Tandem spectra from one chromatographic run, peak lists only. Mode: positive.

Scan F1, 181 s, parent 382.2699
• 83.0495 — 100
• 84.0515 — 7
• 98.0991 — 11
• 115.0754 — 18
• 116.0699 — 8
• 116.1068 — 19
• 117.0793 — 7
• 127.0775 — 20
• 150.0665 — 6
• 158.1175 — 37
• 167.0583 — 5
• 173.1037 — 5
• 209.0494 — 5
• 211.0913 — 5
• 248.1394 — 32
• 267.1249 — 5
• 304.2118 — 11
• 363.1904 — 5

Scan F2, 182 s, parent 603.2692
• 153.0238 — 10
• 165.0214 — 3
• 183.0329 — 5
• 191.0367 — 6
• 207.0530 — 4
• 209.0495 — 15
• 227.0597 — 50
• 228.0642 — 3
• 245.0711 — 46
• 246.0729 — 7
• 263.0811 — 32
• 264.0858 — 3
• 265.0891 — 3
• 415.1655 — 100
• 416.1777 — 9
• 417.1751 — 8
• 433.1762 — 7
• 569.2113 — 6

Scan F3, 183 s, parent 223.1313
• 83.0861 — 11
• 93.0687 — 9
• 99.0327 — 10
• 99.0826 — 16
• 101.0238 — 12
• 105.0332 — 11
• 105.0706 — 10
• 109.0632 — 10
• 128.9882 — 10
• 129.0630 — 9
• 147.0654 — 9
• 150.0276 — 9
• 166.0850 — 9
• 176.1088 — 13
• 182.9487 — 10
• 182.9940 — 11
• 192.1106 — 9
• 223.1312 — 100

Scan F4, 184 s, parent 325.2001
• 81.0686 — 21
• 85.0653 — 11
• 91.0565 — 12
• 95.0520 — 10
• 99.0434 — 13
• 149.0612 — 9
• 153.0410 — 12
• 154.0232 — 7
• 212.9814 — 11
• 231.9069 — 7
• 241.0760 — 8
• 243.1088 — 8
• 266.0985 — 9
• 305.1825 — 11
• 305.2232 — 11
• 307.1456 — 8
• 323.1914 — 20
• 325.1991 — 100

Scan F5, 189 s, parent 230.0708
• 77.0379 — 9
• 100.9907 — 5
• 105.0335 — 100
• 106.0374 — 10
• 117.0025 — 5
• 145.0183 — 8
• 149.0600 — 26
• 150.0635 — 30
• 160.9914 — 23
• 163.0292 — 10
• 179.0026 — 19
• 181.0364 — 4
• 197.0128 — 31
• 198.0125 — 3
• 207.0557 — 11
• 215.0221 — 26
• 225.0660 — 11
• 230.0709 — 29

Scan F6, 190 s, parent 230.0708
• 77.0365 — 26
• 100.9928 — 12
• 105.0326 — 100
• 105.0688 — 19
• 106.0376 — 28
• 145.0185 — 12
• 149.0628 — 72
• 150.0620 — 30
• 160.9902 — 37
• 165.9931 — 13
• 168.0686 — 13
• 169.0849 — 18
• 179.0040 — 52
• 193.0663 — 12
• 197.0133 — 34
• 207.0531 — 17
• 215.0227 — 22
• 230.0741 — 29

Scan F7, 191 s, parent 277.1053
• 77.0405 — 7
• 95.0862 — 6
• 118.0124 — 8
• 121.0248 — 8
• 149.0593 — 6
• 149.1044 — 6
• 157.0718 — 8
• 192.9902 — 7
• 201.1453 — 7
• 204.0426 — 9
• 215.0761 — 6
• 223.0301 — 7
• 236.9996 — 6
• 238.9448 — 6
• 261.1554 — 6
• 262.1470 — 11
• 268.1360 — 6
• 277.1055 — 100

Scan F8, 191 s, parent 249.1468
• 77.0078 — 11
• 79.0532 — 11
• 91.0513 — 15
• 107.0864 — 11
• 109.1009 — 10
• 111.0823 — 11
• 125.0591 — 14
• 131.0034 — 11
• 145.0663 — 10
• 149.0575 — 12
• 164.1148 — 14
• 165.1178 — 13
• 171.1196 — 11
• 172.9966 — 16
• 179.0051 — 13
• 202.0312 — 12
• 223.7973 — 11
• 249.1461 — 100

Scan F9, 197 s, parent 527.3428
• 94.0590 — 7
• 105.0317 — 7
• 112.0864 — 70
• 125.0053 — 7
• 147.1059 — 7
• 163.1547 — 8
• 185.1020 — 7
• 199.1365 — 7
• 201.0045 — 6
• 229.0737 — 8
• 239.0261 — 7
• 249.1144 — 8
• 333.0965 — 10
• 510.3134 — 9
• 524.3198 — 8
• 524.7643 — 8
• 525.3271 — 8
• 527.3441 — 100

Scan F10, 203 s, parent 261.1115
• 83.0503 — 14
• 84.9587 — 13
• 100.0484 — 14
• 115.0539 — 11
• 119.0575 — 15
• 123.0113 — 14
• 137.0985 — 17
• 141.9577 — 14
• 152.0557 — 18
• 159.0898 — 14
• 169.0160 — 16
• 178.9382 — 11
• 200.1042 — 15
• 203.1517 — 12
• 221.0830 — 14
• 229.0806 — 17
• 247.0868 — 15
• 261.1128 — 100

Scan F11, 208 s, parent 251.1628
• 105.0841 — 9
• 107.0791 — 10
• 111.0783 — 11
• 121.0996 — 10
• 123.0405 — 11
• 130.0702 — 12
• 134.0466 — 11
• 139.0065 — 9
• 153.0666 — 11
• 163.1538 — 10
• 167.0367 — 10
• 182.0529 — 32
• 229.0971 — 9
• 233.0495 — 10
• 233.1503 — 19
• 237.0753 — 14
• 241.1143 — 11
• 251.1640 — 100

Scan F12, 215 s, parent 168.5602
• 77.0381 — 8
• 81.0719 — 5
• 86.0425 — 5
• 95.0482 — 12
• 98.0603 — 5
• 100.9923 — 5
• 105.0333 — 100
• 110.9765 — 11
• 112.9911 — 7
• 115.0051 — 7
• 123.0795 — 9
• 131.0013 — 5
• 133.0185 — 6
• 149.0136 — 7
• 151.0758 — 5
• 157.0566 — 7
• 165.0432 — 6
• 166.0560 — 22

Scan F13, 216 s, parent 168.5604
• 77.0192 — 4
• 77.0390 — 10
• 78.9407 — 3
• 84.9596 — 13
• 86.9528 — 6
• 96.9971 — 8
• 98.8719 — 6
• 98.9767 — 4
• 99.0449 — 6
• 105.0331 — 100
• 106.0416 — 4
• 108.9891 — 6
• 112.9925 — 14
• 131.0048 — 11
• 133.0190 — 13
• 151.0984 — 5
• 162.9898 — 4
• 166.0555 — 9

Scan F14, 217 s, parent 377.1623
• 83.0485 — 7
• 105.0336 — 6
• 115.0057 — 3
• 116.1112 — 3
• 149.0585 — 11
• 155.0367 — 3
• 160.9893 — 9
• 179.0016 — 11
• 197.0117 — 15
• 197.0847 — 13
• 198.0107 — 4
• 206.0879 — 8
• 215.0204 — 12
• 258.1024 — 100
• 259.1022 — 10
• 295.0806 — 4
• 296.0916 — 3
• 313.0838 — 6

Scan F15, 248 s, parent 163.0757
• 84.9597 — 10
• 86.0218 — 13
• 105.0044 — 9
• 105.0333 — 100
• 107.0139 — 4
• 126.0218 — 11
• 129.0644 — 20
• 134.9631 — 11
• 161.0947 — 13
• 163.0774 — 88

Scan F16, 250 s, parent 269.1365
• 82.9860 — 53
• 97.0636 — 55
• 103.0509 — 42
• 105.0636 — 64
• 116.0036 — 55
• 128.0652 — 55
• 170.0809 — 78
• 187.0331 — 64
• 193.1213 — 47
• 195.1319 — 65
• 203.0639 — 100
• 209.1332 — 45
• 223.0440 — 69
• 226.2550 — 58
• 235.1129 — 58
• 257.1113 — 25
• 265.0154 — 45
• 265.0934 — 36

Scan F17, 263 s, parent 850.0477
• 130.1059 — 6
• 175.0878 — 5
• 200.9608 — 6
• 205.9279 — 5
• 212.9138 — 7
• 227.9262 — 9
• 228.9066 — 8
• 243.9467 — 5
• 245.9350 — 16
• 268.9235 — 5
• 340.9156 — 5
• 357.1388 — 6
• 416.9418 — 5
• 655.9875 — 8
• 675.9808 — 17
• 808.0025 — 100
• 809.0125 — 5
• 850.0495 — 10

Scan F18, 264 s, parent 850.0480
• 212.9080 — 12
• 218.0598 — 7
• 227.9235 — 13
• 245.9381 — 7
• 299.9247 — 14
• 460.9886 — 8
• 543.9610 — 16
• 594.1166 — 10
• 615.9896 — 8
• 675.9816 — 26
• 676.9807 — 9
• 695.9801 — 8
• 783.0643 — 10
• 799.3453 — 9
• 807.9976 — 100
• 809.0063 — 15
• 810.0186 — 8
• 850.0413 — 13

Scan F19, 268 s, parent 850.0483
• 124.1009 — 7
• 149.9472 — 9
• 204.0285 — 7
• 227.9234 — 11
• 245.9375 — 11
• 247.9282 — 8
• 319.9393 — 10
• 320.9237 — 11
• 336.8419 — 6
• 339.9543 — 6
• 347.1568 — 6
• 354.9757 — 6
• 386.2509 — 7
• 389.0366 — 9
• 675.9862 — 8
• 807.9316 — 7
• 808.0060 — 100
• 809.0159 — 23

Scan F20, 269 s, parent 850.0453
• 175.9915 — 12
• 202.0555 — 6
• 226.9725 — 5
• 243.9541 — 5
• 245.9383 — 10
• 246.9246 — 7
• 249.9002 — 6
• 263.9460 — 5
• 358.2545 — 6
• 367.2453 — 5
• 409.2443 — 5
• 437.1899 — 13
• 543.9648 — 6
• 675.9871 — 12
• 808.0012 — 100
• 809.0042 — 23
• 811.0282 — 6
• 850.0330 — 5

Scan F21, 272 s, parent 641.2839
• 125.0982 — 17
• 138.0652 — 22
• 153.0237 — 18
• 175.1556 — 13
• 183.0344 — 21
• 209.0453 — 18
• 227.0622 — 65
• 227.1297 — 50
• 234.9865 — 14
• 263.0811 — 26
• 305.0121 — 15
• 350.8345 — 16
• 374.1338 — 19
• 390.1324 — 13
• 411.0503 — 17
• 453.1848 — 20
• 461.9646 — 16
• 641.2845 — 100

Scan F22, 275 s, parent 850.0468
• 221.9512 — 6
• 227.9253 — 12
• 245.9423 — 5
• 248.9191 — 6
• 293.9216 — 5
• 337.9442 — 6
• 359.9589 — 6
• 383.2065 — 8
• 417.1551 — 5
• 444.0228 — 6
• 466.0019 — 5
• 543.9664 — 6
• 561.2338 — 5
• 583.9776 — 5
• 675.9763 — 10
• 808.0010 — 100
• 809.0282 — 13
• 850.0422 — 8

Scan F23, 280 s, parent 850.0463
• 93.0701 — 9
• 197.0134 — 8
• 225.9306 — 9
• 227.9276 — 14
• 228.8981 — 12
• 245.9378 — 29
• 247.9351 — 12
• 248.9231 — 15
• 369.9816 — 10
• 431.9470 — 9
• 543.9557 — 10
• 563.9615 — 10
• 583.9669 — 9
• 675.9737 — 15
• 789.9970 — 9
• 807.9904 — 100
• 809.0023 — 21
• 850.0570 — 13

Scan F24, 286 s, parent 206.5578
• 78.0309 — 4
• 95.0511 — 14
• 105.0335 — 100
• 105.9732 — 4
• 106.0365 — 8
• 111.9578 — 4
• 117.0011 — 18
• 137.0140 — 3
• 150.0695 — 4
• 151.1323 — 5
• 160.9911 — 33
• 171.1014 — 4
• 178.9673 — 5
• 178.9996 — 9
• 180.0076 — 8
• 184.0063 — 4
• 197.0144 — 22
• 204.0534 — 8

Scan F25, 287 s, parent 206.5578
• 77.0377 — 13
• 95.0504 — 8
• 105.0341 — 100
• 106.0382 — 6
• 117.0037 — 4
• 124.9705 — 3
• 125.0258 — 3
• 145.0860 — 3
• 147.9790 — 6
• 154.9805 — 4
• 160.9922 — 10
• 165.9970 — 3
• 179.0057 — 17
• 180.0044 — 4
• 181.0147 — 5
• 195.0478 — 6
• 195.2310 — 4
• 197.0106 — 18

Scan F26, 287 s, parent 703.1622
• 105.0334 — 4
• 149.0596 — 20
• 160.9900 — 27
• 161.9966 — 3
• 179.0019 — 23
• 197.0127 — 29
• 215.0233 — 11
• 249.0441 — 6
• 267.0556 — 14
• 285.0657 — 11
• 371.0792 — 5
• 389.0468 — 19
• 390.0501 — 4
• 391.0458 — 7
• 407.0578 — 100
• 408.0633 — 21
• 409.0565 — 27
• 410.0584 — 4

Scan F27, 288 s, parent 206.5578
• 104.9957 — 5
• 105.0334 — 100
• 106.0351 — 12
• 118.8338 — 3
• 138.0610 — 4
• 149.0587 — 3
• 160.9922 — 5
• 161.9987 — 3
• 178.0403 — 3
• 178.9520 — 3
• 179.0034 — 7
• 179.0678 — 3
• 181.0977 — 4
• 194.9784 — 5
• 196.1382 — 4
• 197.0059 — 8
• 197.1311 — 3
• 200.9795 — 5

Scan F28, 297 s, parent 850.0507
• 109.1025 — 4
• 175.9861 — 5
• 184.0756 — 8
• 197.0101 — 6
• 227.9240 — 10
• 229.9279 — 5
• 290.9195 — 4
• 319.9465 — 4
• 379.1640 — 4
• 451.9525 — 5
• 514.5549 — 4
• 523.9508 — 4
• 583.9798 — 6
• 655.9667 — 5
• 675.9786 — 12
• 807.9993 — 100
• 809.0043 — 21
• 850.0506 — 12

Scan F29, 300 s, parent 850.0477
• 227.9238 — 12
• 236.9623 — 6
• 245.9431 — 6
• 246.9256 — 6
• 285.1333 — 5
• 299.9327 — 8
• 342.9290 — 7
• 359.9490 — 5
• 427.2488 — 5
• 431.9559 — 7
• 433.7127 — 6
• 558.6624 — 5
• 563.9625 — 9
• 655.9645 — 8
• 675.9869 — 12
• 808.0024 — 100
• 809.0109 — 14
• 810.0208 — 5

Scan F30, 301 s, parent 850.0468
• 146.0194 — 4
• 154.9299 — 4
• 160.9836 — 4
• 245.1444 — 4
• 245.9372 — 11
• 299.9276 — 6
• 305.1331 — 4
• 337.0824 — 4
• 409.0505 — 4
• 432.0185 — 4
• 553.0129 — 4
• 563.9675 — 4
• 675.9749 — 5
• 766.0832 — 4
• 807.9994 — 100
• 809.0056 — 12
• 811.0239 — 4
• 850.0505 — 6

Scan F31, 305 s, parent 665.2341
• 89.0594 — 10
• 123.1162 — 5
• 138.1001 — 5
• 233.1952 — 5
• 257.0724 — 4
• 262.9913 — 4
• 299.0615 — 5
• 337.1054 — 100
• 338.1064 — 17
• 339.6667 — 4
• 351.1230 — 93
• 352.1274 — 18
• 393.2121 — 4
• 451.9351 — 4
• 489.2901 — 5
• 547.2636 — 5
• 548.3683 — 4
• 663.3818 — 5

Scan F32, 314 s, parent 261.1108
• 81.0698 — 14
• 99.0800 — 12
• 134.0619 — 8
• 134.9987 — 19
• 144.0115 — 12
• 166.9864 — 9
• 178.9764 — 15
• 179.0051 — 14
• 179.0345 — 5
• 181.0028 — 8
• 190.1583 — 13
• 193.0353 — 14
• 197.0080 — 5
• 215.0211 — 5
• 232.1712 — 11
• 235.0920 — 8
• 261.1141 — 100

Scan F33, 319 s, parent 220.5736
• 77.0407 — 11
• 105.0335 — 100
• 133.1076 — 8
• 136.9713 — 6
• 137.0070 — 5
• 148.9920 — 5
• 149.9811 — 6
• 150.9836 — 11
• 160.9929 — 7
• 179.0020 — 20
• 181.0087 — 5
• 191.0246 — 10
• 197.0121 — 22
• 199.9781 — 6
• 204.1411 — 6
• 215.0240 — 37
• 215.0640 — 8
• 217.0173 — 4

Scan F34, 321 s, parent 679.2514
• 337.1061 — 100
• 338.1095 — 15
• 339.1081 — 3
• 365.1370 — 65
• 366.1399 — 9
• 367.1431 — 3

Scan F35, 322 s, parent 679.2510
• 89.0592 — 3
• 147.0813 — 2
• 198.9957 — 3
• 260.1777 — 2
• 277.2174 — 3
• 337.1052 — 100
• 337.1552 — 2
• 337.2330 — 2
• 338.1128 — 18
• 339.1374 — 3
• 365.1359 — 73
• 366.0971 — 2
• 366.1376 — 15
• 376.8796 — 2
• 439.3596 — 2

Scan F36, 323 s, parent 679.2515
• 124.0788 — 15
• 173.1358 — 10
• 189.1105 — 10
• 289.1957 — 8
• 313.2279 — 9
• 321.1561 — 8
• 337.1068 — 95
• 338.1112 — 17
• 365.1367 — 100
• 366.1498 — 19
• 367.1442 — 15
• 369.1511 — 8
• 395.2336 — 8
• 412.8036 — 8
• 495.3129 — 8
• 638.5564 — 8
• 676.4124 — 11
• 676.9126 — 8

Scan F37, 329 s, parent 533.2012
• 105.0334 — 49
• 106.0369 — 4
• 160.9911 — 11
• 163.0758 — 35
• 164.0798 — 4
• 179.0019 — 13
• 197.0133 — 8
• 215.0235 — 6
• 301.1090 — 15
• 362.1288 — 100
• 363.1311 — 13
• 364.1229 — 2
• 381.1023 — 3
• 399.1140 — 7
• 400.1187 — 2
• 503.1392 — 15
• 504.1433 — 4
• 521.1479 — 4

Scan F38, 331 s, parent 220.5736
• 77.0382 — 18
• 81.0340 — 12
• 95.0486 — 8
• 95.0870 — 8
• 105.0341 — 100
• 106.0376 — 12
• 117.0007 — 9
• 120.0330 — 9
• 149.0163 — 16
• 150.9809 — 8
• 157.0420 — 8
• 160.9922 — 44
• 163.0773 — 17
• 168.9946 — 11
• 179.0019 — 27
• 197.0140 — 42
• 201.0606 — 8
• 215.0231 — 22

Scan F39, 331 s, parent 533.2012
• 105.0335 — 39
• 106.0376 — 3
• 149.0608 — 5
• 160.9918 — 9
• 163.0755 — 32
• 164.0800 — 3
• 179.0022 — 11
• 197.0121 — 8
• 215.0241 — 5
• 301.1083 — 15
• 302.1102 — 3
• 362.1288 — 100
• 363.1333 — 7
• 381.0968 — 2
• 399.1140 — 4
• 503.1370 — 17
• 504.1445 — 2
• 522.1497 — 2

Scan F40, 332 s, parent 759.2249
• 105.0335 — 7
• 160.9907 — 18
• 163.0758 — 13
• 179.0022 — 7
• 180.0056 — 3
• 197.0148 — 12
• 215.0229 — 7
• 283.0242 — 3
• 301.0421 — 3
• 319.0526 — 5
• 381.0994 — 9
• 399.1116 — 16
• 400.1180 — 4
• 417.0821 — 10
• 435.0900 — 100
• 436.0930 — 18
• 437.0871 — 20
• 438.0831 — 5

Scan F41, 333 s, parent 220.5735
• 77.0402 — 10
• 105.0337 — 100
• 106.0395 — 6
• 150.9810 — 3
• 160.9907 — 9
• 163.0751 — 12
• 164.0031 — 2
• 178.9080 — 2
• 179.0015 — 6
• 180.0054 — 4
• 197.0124 — 16
• 209.0259 — 4
• 209.0644 — 8
• 211.0280 — 2
• 215.0212 — 13
• 216.0301 — 6
• 218.0338 — 2
• 218.0682 — 4

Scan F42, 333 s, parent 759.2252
• 89.0594 — 9
• 105.0338 — 8
• 160.9917 — 31
• 163.0753 — 11
• 179.0005 — 15
• 197.0118 — 10
• 215.0225 — 7
• 319.0518 — 6
• 365.1357 — 4
• 381.1026 — 5
• 383.1090 — 4
• 399.1128 — 26
• 417.0850 — 12
• 419.0763 — 4
• 435.0895 — 100
• 436.0915 — 19
• 437.0887 — 21
• 438.0831 — 6

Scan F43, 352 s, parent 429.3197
• 79.0551 — 3
• 80.0519 — 4
• 89.0551 — 5
• 100.1187 — 3
• 102.0690 — 2
• 109.0667 — 3
• 124.0566 — 4
• 128.1481 — 2
• 145.0193 — 4
• 183.0736 — 3
• 207.0235 — 3
• 207.0560 — 2
• 233.0728 — 4
• 287.1476 — 3
• 345.0484 — 3
• 352.1609 — 2
• 379.2146 — 2
• 429.3194 — 100

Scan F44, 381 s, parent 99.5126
• 76.9316 — 10
• 78.9989 — 20
• 87.0071 — 22
• 88.0051 — 15
• 88.9993 — 16
• 96.0074 — 39
• 97.0094 — 100

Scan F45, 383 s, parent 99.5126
• 92.9480 — 13
• 97.0096 — 100

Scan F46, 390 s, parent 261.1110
• 90.9815 — 100
• 119.0858 — 89
• 148.1116 — 42
• 149.1331 — 74
• 162.9784 — 87
• 203.0146 — 95
• 215.0149 — 55
• 243.8840 — 84

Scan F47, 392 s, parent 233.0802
• 97.9927 — 9
• 117.9609 — 9
• 126.9677 — 7
• 152.9341 — 11
• 155.9762 — 12
• 157.9704 — 8
• 178.9996 — 9
• 193.0450 — 8
• 226.0996 — 10
• 233.0791 — 100

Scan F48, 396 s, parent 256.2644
• 77.0048 — 7
• 88.0787 — 12
• 89.0819 — 7
• 98.9629 — 5
• 101.9750 — 6
• 115.9640 — 7
• 130.0760 — 4
• 149.0121 — 6
• 155.0008 — 7
• 157.0047 — 6
• 158.9780 — 7
• 166.9745 — 4
• 191.9939 — 5
• 203.8814 — 8
• 210.8828 — 5
• 218.1089 — 5
• 239.2388 — 5
• 256.2668 — 100

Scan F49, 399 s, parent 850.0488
• 81.0699 — 5
• 157.9945 — 4
• 227.9257 — 5
• 230.1101 — 4
• 257.9702 — 4
• 259.9575 — 4
• 264.9939 — 4
• 274.9666 — 5
• 319.9323 — 5
• 328.9651 — 6
• 451.9520 — 4
• 652.3583 — 4
• 656.9777 — 4
• 675.9783 — 8
• 807.8881 — 7
• 807.9985 — 100
• 808.9932 — 13
• 850.0502 — 16

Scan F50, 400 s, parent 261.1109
• 132.9520 — 15
• 158.9575 — 11
• 164.9803 — 5
• 207.8767 — 12
• 209.9376 — 8
• 228.8434 — 10
• 239.9641 — 11
• 243.0793 — 15
• 261.1079 — 100

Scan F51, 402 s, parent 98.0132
• 78.9848 — 24
• 78.9974 — 36
• 88.0044 — 100
• 96.0087 — 31
• 96.0333 — 23

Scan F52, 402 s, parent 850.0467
• 175.9881 — 9
• 183.9550 — 7
• 193.1195 — 6
• 204.1505 — 6
• 232.9263 — 6
• 243.9434 — 6
• 245.9376 — 15
• 246.9211 — 14
• 250.9112 — 7
• 299.9297 — 8
• 543.9572 — 7
• 566.9581 — 9
• 675.9822 — 15
• 676.9830 — 8
• 807.9985 — 100
• 808.9985 — 41
• 811.0122 — 6
• 850.0519 — 11

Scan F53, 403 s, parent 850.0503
• 173.9936 — 3
• 175.9872 — 3
• 228.9044 — 4
• 228.9308 — 3
• 234.9717 — 3
• 236.9582 — 7
• 243.9411 — 4
• 245.9399 — 5
• 431.9492 — 4
• 451.9569 — 3
• 452.9436 — 4
• 552.0090 — 4
• 675.9757 — 8
• 807.9993 — 100
• 809.0034 — 18
• 810.0017 — 3
• 848.5407 — 6
• 850.0530 — 11

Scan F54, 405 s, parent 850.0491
• 155.9803 — 5
• 175.9876 — 6
• 212.9200 — 8
• 227.9292 — 5
• 229.9207 — 5
• 234.9652 — 5
• 243.9438 — 9
• 245.9400 — 20
• 246.9155 — 9
• 299.9289 — 13
• 415.1753 — 5
• 471.9659 — 5
• 531.2957 — 5
• 563.9708 — 7
• 675.9810 — 9
• 807.9988 — 100
• 809.0056 — 13
• 809.9932 — 5

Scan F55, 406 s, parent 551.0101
• 115.9640 — 66
• 117.9593 — 38
• 124.0870 — 15
• 165.0669 — 23
• 225.0413 — 18
• 242.9323 — 21
• 338.1025 — 15
• 470.4890 — 18
• 471.9927 — 22
• 481.4951 — 22
• 498.6931 — 17
• 527.9935 — 37
• 528.1719 — 17
• 536.9976 — 100
• 537.5003 — 17
• 538.0068 — 20
• 549.2853 — 17
• 549.3739 — 76

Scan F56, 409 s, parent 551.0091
• 93.0159 — 21
• 107.0481 — 22
• 115.9653 — 70
• 117.9611 — 37
• 133.9773 — 29
• 337.1089 — 24
• 424.9883 — 28
• 431.5114 — 21
• 471.9869 — 70
• 480.9902 — 85
• 481.4749 — 28
• 513.9730 — 21
• 525.4518 — 23
• 528.0014 — 25
• 528.5023 — 41
• 528.9930 — 29
• 536.9661 — 25
• 549.3743 — 100

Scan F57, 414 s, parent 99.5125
• 78.9997 — 16
• 83.9973 — 12
• 88.0032 — 36
• 97.0102 — 100

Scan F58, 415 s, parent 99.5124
• 76.9312 — 6
• 79.0007 — 8
• 88.0045 — 89
• 89.0023 — 16
• 89.1154 — 6
• 93.0039 — 9
• 94.9442 — 9
• 97.0099 — 100
• 98.0092 — 36

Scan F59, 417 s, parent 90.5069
• 82.9982 — 95
• 85.0233 — 66
• 88.0003 — 100

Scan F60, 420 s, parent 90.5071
• 79.0004 — 36
• 87.0036 — 25
• 88.0035 — 100
• 88.0479 — 5

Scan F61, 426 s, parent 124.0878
• 78.0338 — 9
• 83.0605 — 12
• 115.9621 — 37
• 119.9574 — 11
• 124.0858 — 100

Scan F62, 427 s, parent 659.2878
• 111.1162 — 6
• 117.0915 — 10
• 119.0866 — 7
• 187.1211 — 7
• 200.1479 — 7
• 227.1254 — 5
• 309.1353 — 6
• 313.2707 — 6
• 372.7427 — 5
• 380.2363 — 6
• 448.2861 — 6
• 481.3494 — 6
• 502.1064 — 6
• 527.4167 — 6
• 560.0621 — 6
• 656.4671 — 6
• 657.4403 — 13
• 659.2899 — 100

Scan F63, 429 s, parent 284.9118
• 115.9653 — 27
• 116.9532 — 28
• 125.9643 — 32
• 127.9359 — 39
• 140.0019 — 37
• 152.0624 — 27
• 192.8737 — 37
• 210.8784 — 27
• 216.8828 — 26
• 233.9077 — 29
• 234.9010 — 25
• 237.1373 — 31
• 258.0690 — 35
• 261.8985 — 100
• 262.8985 — 61
• 283.0919 — 28
• 283.2725 — 44
• 283.2946 — 34

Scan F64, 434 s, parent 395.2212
• 116.9726 — 34
• 130.9999 — 22
• 143.0027 — 36
• 156.9862 — 32
• 158.9970 — 20
• 174.9897 — 29
• 177.0070 — 29
• 181.0525 — 32
• 185.0078 — 21
• 187.0281 — 21
• 189.0058 — 45
• 198.9990 — 25
• 313.1694 — 36
• 331.1751 — 76
• 349.1871 — 59
• 351.1812 — 26
• 367.1975 — 100
• 369.2009 — 25

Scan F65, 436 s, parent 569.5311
• 75.0256 — 18
• 79.0548 — 11
• 85.0460 — 12
• 89.0583 — 13
• 111.0789 — 12
• 113.0803 — 14
• 117.0363 — 12
• 131.0792 — 13
• 218.0593 — 14
• 265.0980 — 11
• 284.2869 — 14
• 299.2534 — 12
• 311.3128 — 13
• 349.1696 — 11
• 415.9795 — 12
• 454.3349 — 11
• 567.3440 — 21
• 569.5327 — 100

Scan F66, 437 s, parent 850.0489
• 166.9549 — 3
• 175.9885 — 4
• 212.9125 — 4
• 226.9151 — 3
• 243.9390 — 3
• 245.9367 — 10
• 246.9267 — 6
• 360.9278 — 3
• 419.2274 — 3
• 543.9572 — 3
• 563.9658 — 4
• 583.9749 — 3
• 675.9890 — 10
• 676.9750 — 4
• 694.0004 — 4
• 808.0004 — 100
• 809.0032 — 13
• 850.0555 — 9

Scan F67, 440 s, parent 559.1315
• 121.1014 — 8
• 130.0806 — 4
• 171.1166 — 4
• 191.0068 — 4
• 207.0323 — 6
• 223.0663 — 6
• 225.0657 — 6
• 227.0437 — 7
• 245.1434 — 4
• 268.0069 — 6
• 319.2567 — 4
• 350.2839 — 4
• 355.0777 — 5
• 357.0689 — 10
• 373.1105 — 4
• 435.8653 — 4
• 556.4927 — 4
• 559.1338 — 100

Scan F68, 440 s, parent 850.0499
• 175.9877 — 3
• 177.9841 — 5
• 204.0867 — 4
• 228.9101 — 9
• 232.9256 — 5
• 236.9614 — 8
• 245.9370 — 19
• 288.1055 — 4
• 297.9380 — 4
• 299.9312 — 4
• 300.7501 — 4
• 326.0971 — 4
• 543.9619 — 8
• 675.9778 — 10
• 807.9993 — 100
• 808.9989 — 24
• 810.0184 — 5
• 850.0510 — 7

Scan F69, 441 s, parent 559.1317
• 101.0726 — 18
• 105.0346 — 8
• 123.0424 — 8
• 144.0940 — 7
• 154.0611 — 8
• 154.9850 — 8
• 164.1224 — 11
• 167.0573 — 8
• 216.9851 — 10
• 227.0455 — 17
• 256.9109 — 8
• 267.9892 — 8
• 293.0502 — 8
• 299.0842 — 9
• 313.2703 — 10
• 353.9443 — 10
• 408.2307 — 9
• 559.1345 — 100

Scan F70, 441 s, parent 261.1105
• 78.9978 — 6
• 102.0536 — 19
• 120.9658 — 11
• 165.0831 — 17
• 178.9889 — 7
• 228.8863 — 7
• 229.8945 — 7
• 233.8972 — 8
• 251.9093 — 7
• 255.0017 — 5
• 261.1089 — 100

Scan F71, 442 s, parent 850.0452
• 149.0543 — 4
• 175.9897 — 4
• 227.9296 — 9
• 228.9106 — 5
• 236.9663 — 7
• 245.9384 — 19
• 248.9149 — 4
• 269.9382 — 6
• 299.9222 — 5
• 352.2690 — 4
• 548.9322 — 4
• 627.9662 — 6
• 655.9789 — 10
• 675.9790 — 17
• 807.9998 — 100
• 808.9142 — 4
• 808.9985 — 9
• 850.0496 — 8

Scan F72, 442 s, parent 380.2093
• 131.0018 — 35
• 140.9867 — 46
• 145.0142 — 38
• 156.9909 — 32
• 157.0139 — 29
• 165.0209 — 31
• 167.0361 — 38
• 170.9982 — 27
• 174.9887 — 36
• 185.0130 — 50
• 189.0068 — 92
• 199.0289 — 47
• 203.0258 — 30
• 209.0896 — 36
• 337.1654 — 29
• 338.1719 — 29
• 339.1822 — 100
• 357.1933 — 99

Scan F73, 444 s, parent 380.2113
• 122.9723 — 43
• 123.0426 — 32
• 142.9821 — 37
• 145.0175 — 48
• 157.0163 — 45
• 174.9895 — 42
• 185.0092 — 30
• 186.9829 — 30
• 189.0061 — 63
• 199.0033 — 30
• 199.0320 — 50
• 201.0184 — 32
• 203.0220 — 47
• 237.1183 — 47
• 241.0742 — 54
• 255.0892 — 32
• 339.1802 — 100
• 357.1927 — 90

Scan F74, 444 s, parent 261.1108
• 94.8929 — 5
• 95.0779 — 7
• 107.0831 — 3
• 111.0434 — 7
• 115.9572 — 13
• 116.9722 — 24
• 117.9639 — 8
• 140.9897 — 5
• 146.9819 — 5
• 188.0965 — 6
• 203.8855 — 6
• 211.8961 — 6
• 220.8559 — 6
• 221.0174 — 9
• 235.7839 — 5
• 239.8889 — 8
• 243.8838 — 9
• 261.1114 — 100

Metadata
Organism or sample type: Homo sapiens
MS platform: maXis
Run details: material: stool; extract: ethanol extraction; recent antibiotic use: <1 week
Study: CMI - UVA Fecal Metabolomics 10.11.2018
